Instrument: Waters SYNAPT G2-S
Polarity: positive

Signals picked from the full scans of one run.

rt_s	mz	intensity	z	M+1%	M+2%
1275	396.7840	2.5e2	-	-	-
1275	446.7659	2.3e2	-	-	-
1275	398.8398	1.8e2	-	-	-
1279	218.8647	5.2e2	-	-	-
1279	309.8663	4.7e2	-	-	-
1279	435.7828	3.6e2	-	-	-
1279	357.8490	3.5e2	-	-	-
1279	325.8368	3.5e2	-	-	-
1279	267.8803	3.5e2	-	-	-
1279	242.9232	3.0e2	-	-	-
1279	453.7822	2.9e2	-	-	-
1279	173.8707	2.8e2	-	-	-
1279	235.8708	2.6e2	-	-	-
1279	219.8957	2.6e2	-	-	-
1279	426.7868	2.0e2	-	-	-
1283	334.8227	5.6e2	-	-	-
1283	340.8353	3.9e2	-	-	-
1283	408.7873	3.5e2	-	-	-
1283	310.8730	3.2e2	-	-	-
1283	403.8057	2.9e2	-	-	-
1283	413.7912	2.6e2	-	-	-
1283	459.7721	2.2e2	-	-	-
1283	414.7656	1.8e2	-	-	-
1287	309.8611	6.2e2	-	-	-
1287	347.8481	4.9e2	-	-	-
1287	357.8094	3.9e2	-	-	-
1287	397.7916	3.1e2	-	-	-
1287	457.8019	2.3e2	-	-	-
1287	468.7955	2.3e2	-	-	-
1287	316.8724	2.2e2	-	-	-
1287	202.8937	2.1e2	-	-	-
1287	429.7754	1.7e2	-	-	-
1287	254.8957	1.7e2	-	-	-
1287	250.8370	1.4e2	-	-	-
1291	402.8126	5.3e2	-	-	-
1291	354.8665	2.2e2	-	-	-
1291	372.8365	1.5e2	-	-	-
1295	281.0986	4.8e2	-	-	-
1295	419.7782	4.4e2	-	-	-
1295	318.8630	4.0e2	-	-	-
1295	418.7789	3.8e2	-	-	-
1295	269.8703	3.8e2	-	-	-
1295	554.7454	3.0e2	-	-	-
1295	399.7922	2.8e2	-	-	-
1295	537.7396	2.0e2	-	-	-
1295	405.7848	1.7e2	-	-	-
1295	494.7763	1.5e2	-	-	-
1298	385.8408	1.2e3	-	-	-
1298	365.1011	5.4e2	-	-	-
1298	213.8878	4.1e2	-	-	-
1298	247.8937	3.7e2	-	-	-
1298	196.9124	3.2e2	-	-	-
1298	264.8967	2.7e2	-	-	-
1298	294.8359	1.9e2	-	-	-
1298	393.8180	1.9e2	-	-	-
1303	350.8924	6.3e2	-	-	-
1303	370.8363	4.3e2	-	-	-
1303	314.8802	3.6e2	-	-	-
1303	475.8070	3.1e2	-	-	-
1303	604.7191	1.6e2	-	-	-
1306	329.8501	6.3e2	-	-	-
1306	318.8559	6.1e2	-	-	-
1306	308.8666	5.8e2	-	-	-
1306	227.8827	3.6e2	-	-	-
1306	364.8190	3.5e2	-	-	-
1306	179.9188	3.4e2	-	-	-
1306	246.8610	2.9e2	-	-	-
1306	411.7564	2.7e2	-	-	-
1306	384.8090	2.5e2	-	-	-
1311	399.8045	7.7e2	1	34	28
1311	331.8448	5.1e2	-	-	-
1311	370.0508	3.6e2	-	-	-
1311	382.8341	3.4e2	-	-	-
1311	350.8237	3.2e2	-	-	-
1311	441.7911	2.7e2	-	-	-
1311	252.8752	2.6e2	-	-	-
1311	457.7666	2.6e2	-	-	-
1311	424.8943	2.4e2	-	-	-
1311	596.7080	2.3e2	-	-	-
1311	352.8252	2.0e2	-	-	-
1315	273.8923	4.0e2	-	-	-
1315	405.8473	3.6e2	-	-	-
1315	357.8363	3.1e2	-	-	-
1315	336.8645	2.7e2	-	-	-
1315	324.8266	2.5e2	-	-	-
1315	280.8660	2.5e2	-	-	-
1315	263.8682	2.4e2	-	-	-
1315	382.8610	2.2e2	-	-	-
1315	304.8850	2.1e2	-	-	-
1315	278.8352	1.6e2	-	-	-
1319	391.8098	3.1e2	-	-	-
1319	303.8404	2.8e2	-	-	-
1319	421.7698	2.1e2	-	-	-
1319	480.7472	1.8e2	-	-	-
1323	262.8649	5.9e2	-	-	-
1323	135.0031	5.6e2	-	-	-
1323	289.8577	5.3e2	-	-	-
1323	339.8288	5.1e2	-	-	-
1323	462.7746	3.1e2	-	-	-
1323	414.2639	2.8e2	-	-	-
1326	224.9088	9.1e2	-	-	-
1326	158.9641	8.1e2	-	-	-
1326	257.1458	5.9e2	-	-	-
1326	552.7495	3.8e2	-	-	-
1326	381.8142	3.4e2	-	-	-
1326	199.1803	3.2e2	-	-	-
1326	192.9323	3.1e2	-	-	-
1326	317.8189	3.1e2	-	-	-
1326	219.8619	2.5e2	-	-	-
1326	229.1388	2.4e2	-	-	-
1326	393.8253	2.3e2	-	-	-
1326	178.9095	2.2e2	-	-	-
1326	359.8416	2.1e2	-	-	-
1326	546.7323	2.0e2	-	-	-
1326	464.7792	1.9e2	-	-	-
1326	526.7484	1.4e2	-	-	-
1331	367.8322	8.3e2	-	-	-
1331	270.9120	4.4e2	-	-	-
1331	281.8612	4.0e2	-	-	-
1331	461.7707	3.5e2	-	-	-
1331	412.7606	3.1e2	-	-	-
1331	496.3393	2.2e2	-	-	-
1334	224.9150	4.8e2	-	-	-
1334	371.8283	3.4e2	-	-	-
1334	329.8381	2.6e2	-	-	-
1339	407.8161	6.2e2	-	-	-
1339	234.9007	4.2e2	-	-	-
1339	368.8358	4.2e2	-	-	-
1339	408.8244	2.8e2	-	-	-
1339	409.8237	2.5e2	-	-	-
1339	484.7626	2.5e2	-	-	-
1339	386.8044	2.5e2	-	-	-
1339	400.8017	2.4e2	-	-	-
1339	507.7838	2.4e2	-	-	-
1339	296.8353	2.3e2	-	-	-
1339	340.8326	2.2e2	-	-	-
1339	527.1543	2.1e2	-	-	-
1339	302.8238	1.7e2	-	-	-
1342	234.8623	5.8e2	-	-	-
1342	296.9007	5.7e2	-	-	-
1342	252.9068	4.6e2	-	-	-
1342	418.7729	3.5e2	-	-	-
1342	479.7495	3.2e2	-	-	-
1342	297.8755	3.0e2	-	-	-
1342	332.8488	2.6e2	-	-	-
1342	229.8921	2.4e2	-	-	-
1342	435.7756	1.5e2	-	-	-
1347	347.8208	3.8e2	-	-	-
1347	409.8138	3.2e2	-	-	-
1347	505.8046	2.7e2	-	-	-
1347	464.7419	2.1e2	-	-	-
1347	389.7845	1.7e2	-	-	-
1351	324.8335	5.0e2	-	-	-
1351	173.0784	3.5e2	-	-	-
1351	258.8837	3.5e2	-	-	-
1351	236.9328	2.2e2	-	-	-
1351	276.9075	2.1e2	-	-	-
1354	255.8788	4.8e2	-	-	-
1354	133.9122	2.9e2	-	-	-
1354	270.9182	2.9e2	-	-	-
1354	355.0717	2.9e2	-	-	-
1354	139.9874	2.8e2	-	-	-
1354	263.8676	2.4e2	-	-	-
1359	308.8712	5.7e2	-	-	-
1359	314.8762	4.9e2	-	-	-
1359	302.0813	3.9e2	-	-	-
1359	375.8454	3.8e2	-	-	-
1359	310.8681	3.4e2	-	-	-
1359	335.8281	2.5e2	-	-	-
1359	260.8900	2.3e2	-	-	-
1359	283.8880	2.3e2	-	-	-
1359	323.8288	2.1e2	-	-	-
1359	300.8908	2.1e2	-	-	-
1359	389.7771	2.1e2	-	-	-
1359	331.8495	2.0e2	-	-	-
1359	427.7962	1.9e2	-	-	-
1359	485.7974	1.7e2	-	-	-
1362	269.9117	5.4e2	-	-	-
1362	235.8734	4.3e2	-	-	-
1362	263.8737	3.8e2	-	-	-
1362	268.8776	3.6e2	-	-	-
1362	170.9791	2.9e2	-	-	-
1362	370.8312	2.8e2	-	-	-
1362	269.8693	2.8e2	-	-	-
1362	200.9251	2.4e2	-	-	-
1362	383.8491	2.3e2	-	-	-
1362	457.7675	2.2e2	-	-	-
1362	395.7904	2.1e2	-	-	-
1362	381.0771	2.1e2	-	-	-
1362	253.8787	1.8e2	-	-	-
1367	335.8632	8.5e2	-	-	-
1367	385.8342	5.0e2	-	-	-
1367	308.8649	4.4e2	-	-	-
1367	302.8890	4.1e2	-	-	-
1367	469.7907	4.0e2	-	-	-
1367	266.9148	3.5e2	-	-	-
1367	340.8431	3.3e2	-	-	-
1367	411.7935	3.0e2	-	-	-
1367	330.8427	2.8e2	-	-	-
1367	434.7769	2.7e2	-	-	-
1370	379.8210	6.5e2	-	-	-
1370	325.8352	5.2e2	-	-	-
1370	207.9036	4.5e2	-	-	-
1370	352.8324	3.4e2	-	-	-
1370	492.7776	3.4e2	-	-	-
1370	404.8092	2.4e2	-	-	-
1370	316.8653	2.3e2	-	-	-
1370	501.7581	2.1e2	-	-	-
1370	130.0487	1.7e2	-	-	-
1375	397.7982	4.0e2	-	-	-
1375	424.7859	3.9e2	-	-	-
1375	411.7584	3.8e2	-	-	-
1375	314.8426	3.5e2	-	-	-
1375	507.7507	2.9e2	-	-	-
1375	242.9228	2.8e2	-	-	-
1375	367.7988	2.7e2	-	-	-
1375	307.0442	2.2e2	-	-	-
1375	569.7196	2.0e2	-	-	-
1379	301.8473	7.3e2	-	-	-
1379	275.8913	5.7e2	-	-	-
1379	337.8655	3.4e2	-	-	-
1379	417.7738	3.1e2	-	-	-
1379	412.7668	2.6e2	-	-	-
1379	322.8342	2.4e2	-	-	-
1379	333.8216	1.6e2	-	-	-
1382	234.8656	6.2e2	-	-	-
1382	335.8659	5.1e2	-	-	-
1382	367.8388	4.8e2	-	-	-
1382	219.9302	3.2e2	-	-	-
1382	191.9170	2.9e2	-	-	-
1382	248.8810	2.6e2	-	-	-
1382	474.7713	2.2e2	-	-	-
1387	136.0620	7.2e2	-	-	-
1387	340.8406	4.0e2	-	-	-
1387	217.8941	3.3e2	-	-	-
1387	397.7906	3.0e2	-	-	-
1387	168.9244	2.9e2	-	-	-
1387	302.8534	2.6e2	-	-	-
1387	363.8122	2.5e2	-	-	-
1387	193.9163	2.3e2	-	-	-
1387	353.8297	2.3e2	-	-	-
1387	359.8385	2.3e2	-	-	-
1387	352.8257	2.3e2	-	-	-
1390	264.8991	3.5e2	-	-	-
1390	479.7761	3.2e2	-	-	-
1390	218.8716	2.8e2	-	-	-
1390	202.8939	2.6e2	-	-	-
1390	280.9065	2.5e2	-	-	-
1390	422.8551	2.0e2	-	-	-
1395	308.8702	9.1e2	-	-	-
1395	251.9079	3.9e2	-	-	-
1395	434.7819	3.6e2	-	-	-
1395	389.8092	3.6e2	-	-	-
1395	355.8048	3.0e2	-	-	-
1395	430.7756	2.3e2	-	-	-
1398	348.0656	5.8e2	-	-	-
1398	141.9837	3.8e2	-	-	-
1398	196.9102	3.7e2	-	-	-
1398	372.8088	3.4e2	-	-	-
1398	399.8106	3.0e2	-	-	-
1398	464.7796	2.7e2	-	-	-
1398	278.9012	2.2e2	-	-	-
1398	475.8101	2.0e2	-	-	-
1403	363.8627	4.9e2	-	-	-
1403	387.8341	4.4e2	-	-	-
1403	309.8554	4.1e2	-	-	-
1403	235.1678	3.7e2	-	-	-
1403	380.8183	3.4e2	-	-	-
1403	462.7763	3.4e2	-	-	-
1403	375.8123	2.9e2	-	-	-
1403	386.8390	2.8e2	-	-	-
1403	286.8821	2.4e2	-	-	-
1403	426.7926	2.1e2	-	-	-
1406	350.8961	3.0e2	-	-	-
1406	166.9328	2.7e2	-	-	-
1406	242.8799	2.5e2	-	-	-
1406	468.7554	2.5e2	-	-	-
1406	177.9005	2.3e2	-	-	-
1406	102.0134	2.2e2	-	-	-
1406	507.7795	1.8e2	-	-	-
1410	357.8442	7.5e2	-	-	-
1410	219.8983	5.2e2	-	-	-
1410	213.8885	4.6e2	-	-	-
1410	331.8483	4.1e2	-	-	-
1410	255.8818	4.0e2	-	-	-
1410	324.8357	3.6e2	-	-	-
1410	437.8169	3.3e2	-	-	-
1410	266.9120	3.2e2	-	-	-
1410	226.9001	2.9e2	-	-	-
1410	316.8701	2.9e2	-	-	-
1410	280.8342	2.6e2	-	-	-
1410	291.8620	2.6e2	-	-	-
1410	356.8032	2.0e2	-	-	-
1410	325.8549	2.0e2	-	-	-
1415	236.9377	5.1e2	-	-	-
1415	347.8441	4.7e2	-	-	-
1415	389.8154	4.3e2	-	-	-
1415	280.8726	4.0e2	-	-	-
1415	429.7649	3.1e2	-	-	-
1415	470.7981	2.8e2	-	-	-
1415	424.8951	2.8e2	-	-	-
1415	270.9172	2.6e2	-	-	-
1415	219.8580	2.6e2	-	-	-
1415	277.8684	2.5e2	-	-	-
1415	507.7401	1.8e2	-	-	-
1418	379.8255	7.6e2	1	33	-
1418	424.7918	3.5e2	-	-	-
1418	223.9054	3.2e2	-	-	-
1418	395.7955	3.2e2	-	-	-
1418	457.7708	2.7e2	-	-	-
1418	363.8234	2.6e2	-	-	-
1418	280.8635	2.5e2	-	-	-
1418	209.9416	2.5e2	-	-	-
1418	266.9168	2.4e2	-	-	-
1418	314.8476	2.3e2	-	-	-
1418	283.8561	2.2e2	-	-	-
1423	367.8295	8.3e2	-	-	-
1423	439.7915	4.3e2	-	-	-
1423	392.8080	3.6e2	-	-	-
1423	297.8747	3.5e2	-	-	-
1423	258.8914	3.5e2	-	-	-
1423	270.9036	3.3e2	-	-	-
1423	248.8797	3.0e2	-	-	-
1423	174.9381	2.8e2	-	-	-
1423	238.8874	2.8e2	-	-	-
1423	484.7692	2.5e2	-	-	-
1423	317.8174	2.4e2	-	-	-
1423	431.8047	2.3e2	-	-	-
1426	385.8472	7.2e2	-	-	-
1426	407.8252	4.7e2	-	-	-
1426	247.8955	3.6e2	-	-	-
1426	341.8390	3.2e2	-	-	-
1426	318.8494	3.1e2	-	-	-
1426	308.8552	2.7e2	-	-	-
1426	217.1072	2.2e2	-	-	-
1431	479.7477	3.0e2	-	-	-
1431	241.8921	2.8e2	-	-	-
1431	408.8190	2.7e2	-	-	-
1431	492.7761	2.0e2	-	-	-
1431	417.8081	1.9e2	-	-	-
1434	156.0419	6.8e2	-	-	-
1434	239.8776	6.1e2	-	-	-
1434	269.9132	5.9e2	-	-	-
1434	447.8086	3.6e2	-	-	-
1434	354.8676	3.2e2	-	-	-
1434	192.9311	3.1e2	-	-	-
1434	169.9070	3.0e2	-	-	-
1434	314.8715	2.5e2	-	-	-
1434	296.8343	2.3e2	-	-	-
1438	230.8897	7.3e2	-	-	-
1438	357.8398	6.9e2	1	30	-
1438	379.8200	5.0e2	-	-	-
1438	289.8586	4.6e2	-	-	-
1438	314.8813	4.4e2	-	-	-
1438	397.7967	3.6e2	-	-	-
1438	248.9021	3.1e2	-	-	-
1438	235.8694	2.9e2	-	-	-
1438	425.7946	2.4e2	-	-	-
1438	447.7724	2.3e2	-	-	-
1443	157.8966	4.9e2	-	-	-
1443	286.8777	3.2e2	-	-	-
1443	382.8348	3.0e2	-	-	-
1443	389.8187	2.9e2	-	-	-
1443	375.8056	2.0e2	-	-	-
1443	198.8969	1.9e2	-	-	-
1443	349.8173	1.8e2	-	-	-
1446	267.8753	9.3e2	-	-	-
1446	376.8471	3.7e2	-	-	-
1446	198.9034	3.5e2	-	-	-
1446	348.8837	2.9e2	-	-	-
1446	152.9223	2.9e2	-	-	-
1446	243.8845	2.8e2	-	-	-
1446	364.8211	2.5e2	-	-	-
1446	208.9115	2.2e2	-	-	-
1446	393.8173	2.2e2	-	-	-
1446	365.8584	2.2e2	-	-	-
1446	197.8966	2.0e2	-	-	-
1446	329.8758	1.8e2	-	-	-
1446	153.9108	1.7e2	-	-	-
1451	186.9001	3.3e2	-	-	-
1451	198.9413	2.1e2	-	-	-
1454	319.8169	3.0e2	-	-	-
1454	280.9034	2.0e2	-	-	-
1454	320.8555	1.7e2	-	-	-
1459	399.7985	8.4e2	-	-	-
1459	135.0046	5.0e2	-	-	-
1459	339.8380	4.1e2	-	-	-
1459	252.9049	3.0e2	-	-	-
1459	229.1406	2.9e2	-	-	-
1459	409.7884	2.4e2	-	-	-
1459	456.7641	2.3e2	-	-	-
1459	332.8476	2.1e2	-	-	-
1462	329.8417	8.6e2	-	-	-
1462	385.8361	6.2e2	-	-	-
1462	290.8539	5.8e2	-	-	-
1462	170.9773	5.2e2	-	-	-
1462	281.8602	4.2e2	-	-	-
1462	192.9513	4.1e2	-	-	-
1462	411.7968	3.2e2	-	-	-
1462	219.8600	3.0e2	-	-	-
